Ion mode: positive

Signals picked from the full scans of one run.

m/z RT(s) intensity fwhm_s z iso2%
654.146 273 2.8e1 3 - -
580.184 273 1.4e1 3 - -
699.137 273 1.3e1 4 - -
279.171 273 5.3e1 3 - -
186.962 274 3.6e1 13 - -
154.985 274 1.1e1 5 - -
154.991 274 1.8e1 7 - -
115.966 274 1.6e1 6 - -
112.019 274 1.4e1 6 - -
158.007 274 1.1e1 8 - -
110.018 275 1.2e1 17 - -
147.047 276 1.1e1 6 - -
788.225 276 3.9e1 4 - -
171.994 276 1.5e1 7 - -
112.015 277 1.6e1 5 - -
159.968 277 1.4e1 3 - -
145.931 277 1.5e1 6 - -
582.164 278 3.9e1 3 - -
370.249 278 2.1e1 4 - -
607.167 278 2.2e1 4 - -
356.233 278 1.7e1 3 - -
554.229 279 1.6e1 5 - -
639.156 280 3.3e1 3 - -
578.167 280 1.9e1 3 - -
312.126 280 4.0e1 3 - -
342.148 281 4.1e1 3 - -
137.062 281 3.0e1 3 - -
521.187 281 2.7e1 4 - -
609.185 281 5.5e1 4 - -
596.170 281 3.2e1 6 - -
613.332 281 1.8e1 5 - -
159.965 281 1.2e1 4 - -
159.961 282 1.2e1 5 - -
540.244 282 2.7e1 4 - -
565.165 282 1.6e1 5 - -
545.197 283 3.8e1 3 - -
360.151 283 2.8e1 3 - -
332.161 283 2.0e1 2 - -
115.964 283 1.8e1 8 - -
313.145 283 1.9e1 4 - -
114.971 283 1.5e1 8 - -
754.255 284 1.9e1 3 - -
165.051 284 1.9e1 5 - -
316.043 284 1.1e1 6 - -
557.171 284 3.8e1 3 - -
735.909 285 1.5e1 4 2 -
831.238 285 4.4e1 3 - -
544.056 285 3.1e1 4 1 -
548.022 286 2.7e1 5 - -
344.249 286 1.2e1 4 - -
114.969 286 1.2e1 2 - -
623.242 287 1.4e1 3 - -
154.989 287 1.2e1 6 - -
596.166 288 2.7e1 9 - -
112.960 288 1.6e1 4 - -
128.953 289 5.6e1 22 - -
186.958 289 3.5e1 12 - -
111.988 290 2.1e1 8 - -
241.890 290 1.3e1 6 - -
111.984 291 1.5e1 4 - -
428.576 291 2.6e1 3 - -
429.070 291 2.6e1 3 - -
827.667 292 3.2e1 2 - -
800.386 292 2.1e1 3 - -
417.178 292 2.0e1 3 - -
944.133 292 1.6e1 5 - -
900.120 292 1.3e1 3 - -
147.046 292 4.4e1 4 - -
812.681 292 3.1e1 3 1 -
817.224 292 2.4e1 3 - -
797.134 292 2.2e1 4 - -
834.189 292 2.1e1 4 - -
816.211 292 1.7e1 2 - -
165.059 292 1.0e1 5 - -
1571.431 293 3.8e1 3 - -
1625.361 293 2.9e1 3 1 -
770.198 293 4.3e1 3 - -
1564.344 293 3.9e1 3 1 -
1596.341 293 3.9e1 3 - -
798.165 293 3.7e1 5 - -
782.666 293 2.4e1 3 - -
769.200 293 2.2e1 5 - -
115.963 293 1.6e1 2 - -
648.077 294 4.8e1 4 - -
826.148 294 4.4e1 4 - -
413.059 294 3.1e1 4 - -
1512.418 294 2.0e1 3 - -
1533.397 294 1.8e1 3 - -
829.143 294 1.3e1 4 - -
810.140 294 2.2e1 3 - -
819.215 294 1.4e1 3 - -
405.076 295 1.2e1 4 - -
465.221 295 1.0e1 4 - -
348.077 295 1.7e1 3 - -
525.127 295 1.4e1 4 - -
625.176 296 4.4e1 6 - -
696.432 296 1.1e1 3 - -
102.016 296 1.1e1 2 - -
509.137 296 3.4e1 3 - -
624.281 296 1.5e1 10 - -
145.931 296 1.5e1 15 - -
100.507 296 1.1e1 11 - -
225.078 298 3.0e1 3 - -
273.168 298 1.6e1 4 - -
321.065 298 1.5e1 3 - -
389.141 298 1.4e1 3 - -
159.962 298 1.1e1 6 - -
581.173 299 4.9e1 3 - -
607.180 299 1.6e1 6 - -
355.120 299 3.1e1 5 - -
578.157 299 2.9e1 7 - -
596.180 299 2.1e1 3 - -
495.134 299 1.9e1 4 - -
112.016 299 1.8e1 9 - -
319.048 299 1.3e1 3 - -
154.994 299 1.1e1 3 - -
169.978 300 1.4e1 5 - -
347.077 300 4.3e1 4 - -
110.018 300 1.6e1 24 - -
171.992 300 1.3e1 4 - -
141.961 301 4.6e1 18 - -
139.992 301 1.3e1 5 - -
515.188 302 3.9e1 3 - -
117.938 302 1.3e1 5 - -
738.119 302 3.9e1 3 - -
569.308 302 3.6e1 4 2 -
493.127 303 3.0e1 3 - -
561.164 303 1.4e1 4 - -
638.182 303 3.8e1 4 - -
701.177 303 3.7e1 3 - -
594.271 303 2.5e1 5 - -
733.135 303 1.5e1 4 - -
331.085 304 2.3e1 5 - -
111.986 304 1.9e1 12 - -
596.295 304 1.7e1 3 - -
589.197 304 1.7e1 3 - -
539.250 304 1.6e1 5 - -
171.994 305 2.2e1 3 - -
141.963 305 3.6e1 4 - -
241.889 305 1.1e1 4 - -
347.079 306 4.1e1 4 - -
115.964 306 1.9e1 12 - -
509.129 307 2.9e1 4 - -
141.959 307 4.2e1 6 1 -
171.992 307 1.5e1 5 - -
114.971 307 1.3e1 12 - -
594.260 308 2.4e1 3 - -
393.196 309 2.3e1 4 - -
838.738 309 1.5e1 4 - -
112.959 309 1.4e1 14 - -
115.967 310 1.7e1 5 - -
771.704 310 1.1e1 5 - -
177.059 310 1.1e1 6 - -
594.276 311 2.7e1 5 - -
588.318 311 1.9e1 4 - -
141.963 312 3.9e1 9 - -
186.959 312 3.7e1 22 - -
799.165 312 2.9e1 5 1 -
145.936 312 1.5e1 4 - -
793.207 312 1.3e1 4 - -
158.004 312 1.4e1 7 - -
655.201 313 2.4e1 4 - -
169.978 313 1.7e1 5 - -
112.963 314 1.3e1 4 - -
416.265 314 1.1e1 3 - -
209.154 315 3.4e1 5 - -
550.241 315 1.6e1 5 - -
114.969 315 1.3e1 3 - -
100.510 315 1.2e1 13 - -
401.163 315 1.6e1 6 - -
761.255 315 1.5e1 3 - -
154.998 316 1.5e1 8 - -
171.996 316 1.6e1 5 - -
401.153 316 1.4e1 5 - -
145.928 316 1.3e1 4 - -
881.176 316 1.1e1 2 - -
891.184 317 2.5e1 3 - -
123.043 317 1.5e1 3 - -
591.095 318 1.5e1 3 - -
1284.741 318 1.3e1 2 1 -
1040.185 319 5.5e1 5 1 -
771.222 319 3.7e1 5 - -
1284.230 319 1.9e1 4 - -
525.126 319 4.8e1 5 - -
1501.349 319 2.5e1 3 - -
1017.259 319 2.2e1 2 - -
330.080 319 2.2e1 4 - -
636.044 319 2.1e1 5 - -
829.180 320 5.4e1 7 - -
508.119 320 2.3e1 4 - -
509.127 320 1.7e1 4 - -
1023.217 320 1.2e1 4 - -
1024.187 320 1.2e1 3 - -
565.172 321 2.0e1 2 - -
110.015 321 1.5e1 6 - -
186.956 321 3.5e1 6 - -
133.101 321 2.3e1 3 - -
211.095 321 1.3e1 3 - -
191.144 322 3.4e1 4 - -
815.205 322 2.9e1 4 1 -
469.044 322 2.7e1 5 - -
993.289 322 1.6e1 5 - -
100.508 322 1.7e1 14 - -
169.979 323 1.7e1 6 - -
117.935 323 1.6e1 4 - -
139.984 323 1.2e1 2 - -
835.272 324 3.0e1 3 - -
111.984 325 2.5e1 7 - -
771.204 326 1.4e1 3 - -
159.969 326 1.6e1 9 - -
186.960 327 5.1e1 10 - -
171.993 327 1.9e1 8 - -
721.070 327 4.1e1 3 - -
115.969 328 1.8e1 7 - -
111.984 329 2.2e1 14 - -
141.961 330 4.4e1 20 - -
829.202 331 1.3e1 5 - -
169.979 332 1.5e1 6 - -
159.964 332 1.5e1 12 - -
740.268 332 1.2e1 3 - -
331.084 333 5.0e1 4 - -
711.192 333 4.4e1 3 - -
671.201 333 3.8e1 4 - -
736.216 333 1.9e1 3 - -
588.071 333 1.1e1 5 - -
714.212 333 2.7e1 5 - -
491.115 333 2.6e1 5 - -
762.215 333 1.9e1 4 - -
714.200 334 3.3e1 5 - -
722.227 334 2.7e1 3 - -
177.055 334 2.4e1 3 - -
737.227 334 1.6e1 4 - -
186.958 335 3.3e1 4 - -
715.193 335 3.8e1 4 - -
271.191 335 2.0e1 4 - -
595.290 336 2.3e1 5 - -
666.225 336 2.0e1 4 - -
139.993 336 1.1e1 8 - -
112.018 336 2.5e1 9 - -
158.005 336 1.7e1 14 - -
635.292 336 1.5e1 2 - -
112.959 337 1.8e1 5 - -
114.969 337 1.6e1 5 - -
110.018 337 1.5e1 21 - -
154.993 337 1.3e1 9 - -
184.986 337 1.1e1 3 - -
741.225 338 2.2e1 5 - -
171.997 340 1.6e1 5 - -
494.130 340 1.2e1 5 - -
599.306 340 4.7e1 3 - -
102.019 341 1.3e1 3 - -
169.978 341 1.7e1 3 - -
493.130 342 3.9e1 3 - -
405.118 343 2.1e1 3 - -
114.973 343 1.5e1 3 - -
741.211 343 4.8e1 4 - -
711.200 343 3.4e1 5 - -
712.181 343 1.2e1 3 - -
589.157 344 1.5e1 4 - -
229.141 344 2.5e1 5 - -
671.203 345 1.5e1 3 - -
493.138 346 2.1e1 6 - -
111.984 346 2.1e1 4 - -
171.993 346 1.4e1 5 - -
145.933 347 1.7e1 7 - -
114.968 348 1.7e1 3 - -
169.982 348 1.7e1 5 - -
666.221 349 1.7e1 4 - -
186.962 349 3.5e1 7 - -
413.030 349 1.5e1 4 - -
667.213 349 1.2e1 4 - -
158.004 350 1.3e1 9 - -
741.210 350 1.1e1 3 - -
719.218 351 2.5e1 3 - -
831.175 351 1.9e1 5 - -
110.017 351 1.6e1 11 - -
169.976 351 1.5e1 2 - -
559.165 351 2.1e1 3 - -
719.208 351 1.7e1 4 - -
754.257 351 1.5e1 4 - -
760.207 352 1.4e1 3 - -
141.961 353 5.0e1 16 - -
1123.014 353 1.5e1 5 - -
111.521 353 1.1e1 3 - -
154.994 354 2.8e1 11 - -
775.217 355 1.9e1 5 - -
111.985 355 2.6e1 8 - -
139.037 356 5.2e1 4 - -
237.955 356 4.7e1 4 - -
237.959 356 4.3e1 4 - -
110.016 356 1.8e1 5 - -
121.030 357 2.5e1 4 - -
358.146 357 2.0e1 3 - -
689.208 358 1.8e1 4 - -
145.938 358 1.7e1 4 - -
493.149 359 1.1e1 6 - -
169.979 359 1.8e1 12 - -
687.195 360 2.4e1 4 - -
110.019 360 1.9e1 7 - -
745.201 360 1.6e1 4 - -
111.983 362 2.8e1 11 - -
154.990 363 1.6e1 6 - -
156.966 363 1.3e1 4 - -
145.930 364 1.3e1 10 - -
775.219 365 4.2e1 4 - -
776.210 365 2.3e1 3 - -
111.521 365 1.1e1 4 - -
660.219 365 1.7e1 4 - -
171.996 365 1.4e1 4 - -
331.084 367 2.2e1 8 - -
111.519 368 1.2e1 11 - -
186.960 369 4.5e1 16 - -
629.133 369 1.9e1 5 - -
145.928 370 1.3e1 6 - -
669.178 370 1.1e1 3 - -
112.019 372 1.9e1 4 - -
159.966 372 1.3e1 8 - -
111.983 373 3.0e1 12 - -
558.172 374 1.7e1 5 - -
169.988 374 1.6e1 5 - -
139.991 374 1.3e1 12 - -
158.008 374 1.3e1 5 - -
143.961 374 1.1e1 6 - -
557.169 375 5.0e1 4 - -
227.027 375 1.9e1 4 - -
659.194 376 1.7e1 5 - -
141.962 376 5.3e1 22 - -
115.077 376 2.2e1 3 - -
143.956 377 1.2e1 4 - -
169.983 378 2.0e1 3 - -
171.999 379 1.4e1 8 - -
527.142 379 1.1e1 4 - -
301.250 380 2.2e1 5 - -
613.157 380 1.8e1 5 - -
156.966 380 1.3e1 5 - -
527.158 380 1.1e1 4 - -
430.129 381 4.9e1 4 - -
457.118 382 2.1e1 5 - -
110.018 382 2.0e1 13 - -
169.979 383 1.8e1 4 - -
670.200 383 1.6e1 2 - -
475.127 383 1.1e1 5 - -
478.146 384 1.5e1 4 - -
764.229 385 3.6e1 4 - -
154.992 385 1.4e1 3 - -
778.239 386 3.9e1 6 - -
824.304 386 2.6e1 5 - -
255.214 386 2.1e1 4 - -
548.298 386 2.0e1 3 - -
417.075 386 1.4e1 5 - -
556.156 386 4.1e1 6 - -
177.054 386 3.1e1 4 - -
810.283 386 2.1e1 5 - -
764.253 387 3.3e1 6 - -
139.990 388 1.4e1 5 - -
143.960 388 1.3e1 10 - -
111.987 389 2.2e1 8 - -
156.970 389 1.4e1 5 - -
729.205 390 2.2e1 2 - -
269.138 390 1.9e1 2 - -
166.089 390 1.6e1 5 - -
100.508 390 1.5e1 7 - -
171.995 390 1.7e1 11 - -
236.941 391 1.4e1 3 - -
114.970 392 1.3e1 12 - -
699.178 392 1.2e1 4 - -
186.961 393 5.2e1 25 - -
158.002 393 1.3e1 12 - -
145.927 393 1.1e1 3 - -
186.957 394 3.6e1 6 - -
139.985 394 1.3e1 7 - -
112.958 394 1.3e1 8 - -
115.967 395 1.9e1 14 - -
156.968 395 1.5e1 5 - -
141.961 395 5.4e1 14 - -
801.306 396 2.2e1 4 - -
315.230 398 1.8e1 4 - -
800.304 398 1.7e1 3 - -
115.963 399 1.8e1 5 - -
550.317 399 1.2e1 4 - -
549.305 399 4.8e1 6 - -
171.997 399 1.5e1 4 - -
139.993 399 1.1e1 5 - -
154.993 400 1.6e1 3 - -
159.966 402 1.5e1 8 - -
158.009 405 1.5e1 4 - -
114.972 407 1.4e1 5 - -
169.975 407 1.7e1 4 - -
182.991 408 1.2e1 5 - -
112.961 408 1.1e1 8 - -
139.026 409 1.1e1 5 - -
169.983 409 1.6e1 4 - -
111.984 411 2.4e1 5 - -
114.968 411 1.4e1 4 - -
186.962 412 4.2e1 7 - -
141.961 413 5.3e1 21 - -
111.987 415 2.0e1 8 - -
171.995 415 1.4e1 6 - -
111.520 415 1.2e1 7 - -
154.990 416 2.1e1 6 - -
